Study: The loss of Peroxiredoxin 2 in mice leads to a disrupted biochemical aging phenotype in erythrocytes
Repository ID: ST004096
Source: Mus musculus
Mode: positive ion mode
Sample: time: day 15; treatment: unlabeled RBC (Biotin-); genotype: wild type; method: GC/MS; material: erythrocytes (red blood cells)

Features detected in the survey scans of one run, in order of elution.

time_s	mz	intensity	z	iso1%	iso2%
494	171.1	1.0e5	1	17	23
494	447.1	1.4e5	-	-	-
495	146.5	1.0e5	-	-	-
495	72.5	1.6e5	-	-	-
495	206.3	8.2e4	-	-	-
496	191.1	8.1e4	-	-	-
496	149.1	6.4e4	-	-	-
497	120.2	6.4e4	-	-	-
497	280.7	6.7e4	-	-	-
498	263.3	1.2e5	-	-	-
498	86.0	8.1e4	-	-	-
498	96.1	6.4e4	-	-	-
499	206.7	2.0e5	-	-	-
499	135.1	9.1e4	-	-	-
501	193.2	6.4e4	-	-	-
501	281.1	1.1e5	-	-	-
501	149.2	8.4e4	-	-	-
503	74.2	6.9e4	-	-	-
503	280.6	6.7e4	-	-	-
504	115.1	2.6e5	-	-	-
504	74.0	8.9e4	-	-	-
504	86.2	8.2e4	-	-	-
504	114.0	7.2e4	-	-	-
504	96.1	6.8e4	-	-	-
504	100.1	9.8e4	-	-	-
504	117.1	6.6e4	-	-	-
505	133.0	9.1e4	-	-	-
505	208.8	7.5e4	-	-	-
505	76.1	6.3e4	-	-	-
505	209.1	9.7e4	-	-	-
506	77.0	1.4e5	-	-	-
506	206.2	9.5e4	-	-	-
506	77.3	7.8e4	-	-	-
507	146.8	2.9e5	-	-	-
507	149.1	6.1e4	-	-	-
507	76.4	6.6e4	-	-	-
508	148.0	1.0e5	-	-	-
508	146.2	8.4e4	-	-	-
509	260.3	1.6e5	1	17	-
509	281.1	1.0e5	-	-	-
509	170.2	7.4e4	-	-	-
511	132.8	7.0e4	-	-	-
511	128.9	7.0e4	-	-	-
511	69.2	8.2e4	-	-	-
511	74.1	7.7e4	-	-	-
512	72.1	1.1e5	-	-	-
512	299.0	1.0e5	-	-	-
512	300.1	6.3e4	-	-	-
512	206.5	1.4e5	-	-	-
512	205.5	7.0e4	-	-	-
512	58.1	6.1e4	-	-	-
512	133.1	8.3e4	-	-	-
512	119.9	6.3e4	-	-	-
513	146.7	1.9e5	-	-	-
514	133.1	6.9e4	-	-	-
514	299.2	6.2e4	-	-	-
515	145.9	6.3e4	-	-	-
516	205.8	6.4e4	-	-	-
516	96.1	7.5e4	-	-	-
516	132.8	1.1e5	-	-	-
518	72.5	9.0e4	-	-	-
518	56.2	6.2e4	-	-	-
519	133.3	6.8e4	-	-	-
520	96.1	7.5e4	-	-	-
520	59.1	6.3e4	-	-	-
520	225.1	6.2e4	-	-	-
520	217.2	1.1e5	1	13	-
520	190.9	9.6e4	-	-	-
521	299.2	1.5e5	-	-	-
521	131.0	7.2e4	-	-	-
521	72.2	1.0e5	-	-	-
521	210.0	6.4e4	-	-	-
521	205.8	6.8e4	-	-	-
521	74.1	8.8e4	-	-	-
522	210.9	1.7e5	-	-	-
522	281.2	9.2e4	-	-	-
522	129.1	6.8e4	-	-	-
522	212.0	8.6e4	-	-	-
522	124.3	6.4e4	-	-	-
522	211.1	1.5e5	-	-	-
522	283.2	1.1e5	-	-	-
523	209.2	1.1e5	-	-	-
523	281.1	1.3e5	-	-	-
524	146.2	6.6e4	-	-	-
525	149.1	7.1e4	-	-	-
525	206.2	7.0e4	-	-	-
526	96.2	6.8e4	-	-	-
526	281.1	1.2e5	-	-	-
526	355.1	1.2e5	-	-	-
526	74.5	1.0e5	-	-	-
527	191.0	8.8e4	-	-	-
528	76.8	1.0e5	-	-	-
528	217.5	6.5e4	-	-	-
528	70.1	2.8e5	-	-	-
528	69.2	1.2e5	-	-	-
528	102.2	8.6e4	-	-	-
528	143.0	8.4e4	-	-	-
530	131.3	8.9e4	-	-	-
530	86.1	7.4e4	-	-	-
530	243.1	6.4e4	-	-	-
530	229.1	6.2e4	-	-	-
530	245.4	3.2e5	-	-	-
530	230.2	3.2e5	-	-	-
530	129.2	2.4e5	-	-	-
530	218.2	2.0e5	1	15	-
530	84.1	1.9e5	-	-	-
530	133.0	1.9e5	1	17	20
530	56.1	1.8e5	-	-	-
530	100.0	1.7e5	-	-	-
530	348.2	1.5e5	1	31	-
530	59.1	1.4e5	-	-	-
530	244.6	1.3e5	-	-	-
530	146.2	1.3e5	-	-	-
530	204.3	1.2e5	-	-	-
530	130.1	1.1e5	-	-	-
530	231.3	1.1e5	1	18	-
530	243.8	9.3e4	-	-	-
530	132.0	8.5e4	-	-	-
530	274.3	7.7e4	-	-	-
530	363.2	7.5e4	-	-	-
530	114.0	7.5e4	-	-	-
530	202.3	6.8e4	-	-	-
530	115.1	6.8e4	-	-	-
530	131.1	1.4e5	-	-	-
530	221.3	9.9e4	-	-	-
530	83.4	8.9e4	-	-	-
530	157.2	8.8e4	-	-	-
530	158.1	8.7e4	-	-	-
530	76.0	8.4e4	-	-	-
530	58.1	7.1e4	-	-	-
530	57.2	7.1e4	-	-	-
530	55.1	6.7e4	-	-	-
530	191.2	9.8e4	-	-	-
531	281.1	1.2e5	-	-	-
531	355.2	6.9e4	-	-	-
532	76.5	7.9e4	-	-	-
532	257.3	6.2e4	-	-	-
532	96.0	7.6e4	-	-	-
533	74.4	1.1e5	-	-	-
533	72.0	1.0e5	-	-	-
533	188.0	1.0e5	-	-	-
533	146.4	1.0e5	-	-	-
533	216.3	8.3e4	-	-	-
533	206.5	1.0e5	-	-	-
533	188.4	9.0e4	-	-	-
535	355.2	8.2e4	-	-	-
535	221.2	7.8e4	-	-	-
535	208.1	1.4e5	-	-	-
537	77.0	1.3e5	-	-	-
537	96.1	1.0e5	-	-	-
537	72.3	1.2e5	-	-	-
538	206.7	2.3e5	-	-	-
539	149.1	6.2e4	-	-	-
539	146.4	1.0e5	-	-	-
539	189.2	7.3e4	-	-	-
540	96.2	6.5e4	-	-	-
543	191.1	9.0e4	-	-	-
543	206.6	1.8e5	-	-	-
543	149.0	6.7e4	-	-	-
544	281.1	1.1e5	-	-	-
545	117.0	1.2e5	-	-	-
545	257.3	6.8e4	-	-	-
545	72.3	1.1e5	-	-	-
546	453.2	1.9e5	1	19	-
546	299.3	1.9e5	1	23	-
546	133.1	8.4e4	-	-	-
546	283.1	7.0e4	-	-	-
546	285.1	6.8e4	-	-	-
546	191.1	8.3e4	-	-	-
548	146.5	1.3e5	-	-	-
548	69.1	1.2e5	-	-	-
548	206.4	8.3e4	-	-	-
548	76.2	6.6e4	-	-	-
549	86.2	1.2e5	-	-	-
550	74.1	7.6e4	-	-	-
550	72.3	1.3e5	-	-	-
550	116.2	1.0e5	-	-	-
550	131.0	8.6e4	-	-	-
551	132.5	8.0e4	-	-	-
553	341.3	1.5e5	-	-	-
553	299.2	7.3e4	-	-	-
555	72.5	7.8e4	-	-	-
555	281.1	8.2e4	-	-	-
556	177.1	6.4e4	-	-	-
557	84.1	7.2e4	-	-	-
557	206.3	6.4e4	-	-	-
557	146.5	8.1e4	-	-	-
558	86.2	9.6e4	-	-	-
558	56.1	9.1e4	-	-	-
558	105.1	2.9e5	-	-	-
558	104.1	2.3e5	-	-	-
558	77.1	2.2e5	-	-	-
558	55.1	1.7e5	-	-	-
558	132.8	1.6e5	-	-	-
558	65.0	1.6e5	-	-	-
558	70.2	1.3e5	-	-	-
558	89.4	1.3e5	-	-	-
558	71.2	1.3e5	-	-	-
558	79.1	8.4e4	-	-	-
558	75.4	8.3e4	-	-	-
558	106.2	7.6e4	-	-	-
558	117.1	7.1e4	-	-	-
558	103.1	6.9e4	-	-	-
558	131.0	6.4e4	-	-	-
558	57.1	2.2e5	-	-	-
558	78.1	1.5e5	-	-	-
558	133.2	1.4e5	-	-	-
558	69.1	8.7e4	-	-	-
558	119.1	8.2e4	-	-	-
558	134.3	6.7e4	-	-	-
558	114.9	6.2e4	-	-	-
559	118.8	6.6e4	-	-	-
560	206.7	2.1e5	-	-	-
561	191.2	1.2e5	-	-	-
561	71.5	1.3e5	-	-	-
561	261.2	2.4e5	-	-	-
561	203.2	1.6e5	-	-	-
561	119.1	1.3e5	-	-	-
561	128.1	1.3e5	-	-	-
561	165.0	1.2e5	-	-	-
561	129.1	1.2e5	-	-	-
561	274.5	1.1e5	-	-	-
561	281.2	8.9e4	-	-	-
561	148.1	8.7e4	-	-	-
561	135.2	8.3e4	-	-	-
561	159.2	8.1e4	-	-	-
561	262.1	7.6e4	-	-	-
561	121.1	7.3e4	-	-	-
561	204.1	7.0e4	-	-	-
561	190.9	7.0e4	-	-	-
561	161.3	6.5e4	-	-	-
562	276.2	2.8e5	-	-	-
562	291.5	2.7e5	-	-	-
562	189.1	2.1e5	-	-	-
562	145.2	2.1e5	-	-	-
562	55.1	2.1e5	-	-	-
562	275.4	1.6e5	-	-	-
562	133.1	1.6e5	-	-	-
562	69.0	1.3e5	-	-	-
562	205.2	1.3e5	-	-	-
562	105.2	1.3e5	-	-	-
562	165.4	1.2e5	1	19	-
562	115.1	1.2e5	-	-	-
562	131.2	1.1e5	-	-	-
562	220.2	9.1e4	-	-	-
562	56.2	8.7e4	-	-	-
562	143.2	8.3e4	-	-	-
562	290.7	8.2e4	-	-	-
562	141.3	7.5e4	-	-	-
562	61.1	7.3e4	-	-	-
562	163.1	6.7e4	-	-	-
562	177.2	9.2e4	-	-	-
562	91.1	8.3e4	-	-	-
563	209.1	8.2e4	-	-	-
564	76.7	6.3e4	-	-	-
564	206.0	6.8e4	-	-	-
565	55.0	6.2e4	-	-	-
566	84.2	8.3e4	-	-	-
566	206.4	6.5e4	-	-	-
566	131.2	7.4e4	-	-	-
566	86.1	1.0e5	-	-	-
567	191.2	7.6e4	-	-	-
568	260.2	3.2e5	1	23	19
568	217.3	1.5e5	-	-	-
568	129.2	1.2e5	-	-	-
568	133.1	7.0e4	-	-	-
568	128.1	1.5e5	-	-	-
568	77.0	1.1e5	-	-	-
568	55.1	1.1e5	-	-	-
568	100.0	6.7e4	-	-	-
569	72.1	7.1e4	-	-	-
570	149.2	6.9e4	-	-	-
571	86.2	1.3e5	-	-	-
571	206.3	1.3e5	-	-	-
573	69.1	6.7e4	-	-	-
574	211.1	2.7e5	1	25	21
574	202.1	1.7e5	-	-	-
574	131.1	1.5e5	-	-	-
574	59.1	1.3e5	-	-	-
574	129.2	1.0e5	-	-	-
574	230.0	9.3e4	-	-	-
574	209.1	8.7e4	-	-	-
574	201.5	8.7e4	-	-	-
574	187.2	7.6e4	-	-	-
574	225.5	6.9e4	-	-	-
574	191.2	6.7e4	-	-	-
574	132.0	6.5e4	-	-	-
574	221.2	6.5e4	-	-	-
574	174.2	6.2e4	-	-	-
574	146.3	2.8e5	-	-	-
574	155.0	2.8e5	-	-	-
574	188.2	2.7e5	-	-	-
574	229.1	2.6e5	1	28	16
574	126.2	2.0e5	-	-	-
574	133.0	2.0e5	-	-	-
574	71.7	1.9e5	-	-	-
574	139.1	1.7e5	-	-	-
574	200.0	1.6e5	1	15	-
574	217.1	1.3e5	-	-	-
574	218.0	1.3e5	-	-	-
574	346.3	1.2e5	1	26	-
574	113.2	1.2e5	-	-	-
574	114.1	1.0e5	-	-	-
574	344.3	9.4e4	-	-	-
574	345.2	9.4e4	-	-	-
574	189.1	9.3e4	-	-	-
574	154.1	9.3e4	-	-	-
574	112.1	9.2e4	-	-	-
574	190.2	8.9e4	-	-	-
574	100.2	8.3e4	-	-	-
574	130.0	8.0e4	-	-	-
574	304.2	8.0e4	-	-	-
574	115.0	7.3e4	-	-	-
574	224.0	7.2e4	-	-	-
574	132.3	6.8e4	-	-	-
575	125.9	3.0e5	-	-	-
575	200.3	1.5e5	-	-	-
575	301.3	1.3e5	-	-	-
575	145.9	7.2e4	-	-	-
575	76.8	1.0e5	-	-	-
575	281.2	1.2e5	-	-	-
576	95.8	7.4e4	-	-	-
577	96.2	6.9e4	-	-	-
577	206.2	1.2e5	-	-	-
577	191.1	8.5e4	-	-	-
578	149.0	6.7e4	-	-	-
582	206.6	1.7e5	-	-	-
582	149.2	1.2e5	-	-	-
582	77.3	6.3e4	-	-	-
582	191.1	6.7e4	-	-	-
583	267.4	1.5e5	-	-	-
583	80.8	1.3e5	-	-	-
583	215.2	1.2e5	-	-	-
583	66.1	7.6e4	-	-	-
583	107.1	6.2e4	-	-	-
584	84.1	3.2e5	-	-	-
584	58.1	2.8e5	-	-	-
584	99.1	2.7e5	-	-	-
584	144.0	2.6e5	-	-	-
584	185.2	2.6e5	-	-	-
584	286.4	2.5e5	1	30	-
584	111.2	2.4e5	-	-	-
584	105.1	2.4e5	-	-	-
584	187.2	2.3e5	-	-	-
584	68.1	2.2e5	-	-	-
584	171.2	2.0e5	-	-	-
584	89.0	2.0e5	-	-	-
584	114.3	1.9e5	-	-	-
584	53.1	1.8e5	-	-	-
584	86.0	1.8e5	-	-	-
584	85.2	1.7e5	-	-	-
584	257.2	1.7e5	1	23	-
584	101.1	1.7e5	-	-	-
584	82.2	1.7e5	-	-	-
584	241.2	1.6e5	-	-	-
584	79.1	1.3e5	-	-	-
584	109.1	1.3e5	-	-	-
584	93.1	1.3e5	-	-	-
584	88.1	1.2e5	-	-	-
584	110.3	1.2e5	-	-	-
584	202.3	1.2e5	-	-	-
584	173.1	1.0e5	-	-	-
584	96.0	1.0e5	-	-	-
584	126.1	9.9e4	-	-	-
584	121.1	9.7e4	-	-	-
584	112.2	9.5e4	-	-	-
584	90.0	9.3e4	-	-	-
584	157.0	8.8e4	-	-	-
584	188.3	8.7e4	-	-	-
584	174.1	8.1e4	-	-	-
584	91.2	8.0e4	-	-	-
584	126.8	8.0e4	-	-	-
584	80.2	7.5e4	-	-	-
584	108.3	7.5e4	-	-	-
584	199.4	7.5e4	-	-	-
584	186.2	7.3e4	-	-	-
584	123.3	6.9e4	-	-	-
584	213.2	6.9e4	-	-	-
584	285.3	6.8e4	-	-	-
584	87.0	6.7e4	-	-	-
584	159.1	2.4e5	1	18	-
584	268.2	2.3e5	-	-	-
584	54.1	2.0e5	-	-	-
584	134.1	1.9e5	-	-	-
584	200.4	1.4e5	-	-	-
584	266.7	1.4e5	-	-	-
584	242.2	1.3e5	-	-	-
584	96.3	1.3e5	-	-	-
584	199.0	1.1e5	-	-	-
584	113.0	1.0e5	-	-	-
584	92.2	8.0e4	-	-	-
584	257.5	7.7e4	-	-	-
584	104.7	7.6e4	-	-	-
584	125.0	7.5e4	-	-	-
584	94.2	7.3e4	-	-	-
584	184.3	6.1e4	-	-	-
585	298.2	1.5e5	-	-	-
585	315.2	2.0e5	1	27	13
585	149.2	1.3e5	-	-	-
585	208.1	1.1e5	-	-	-
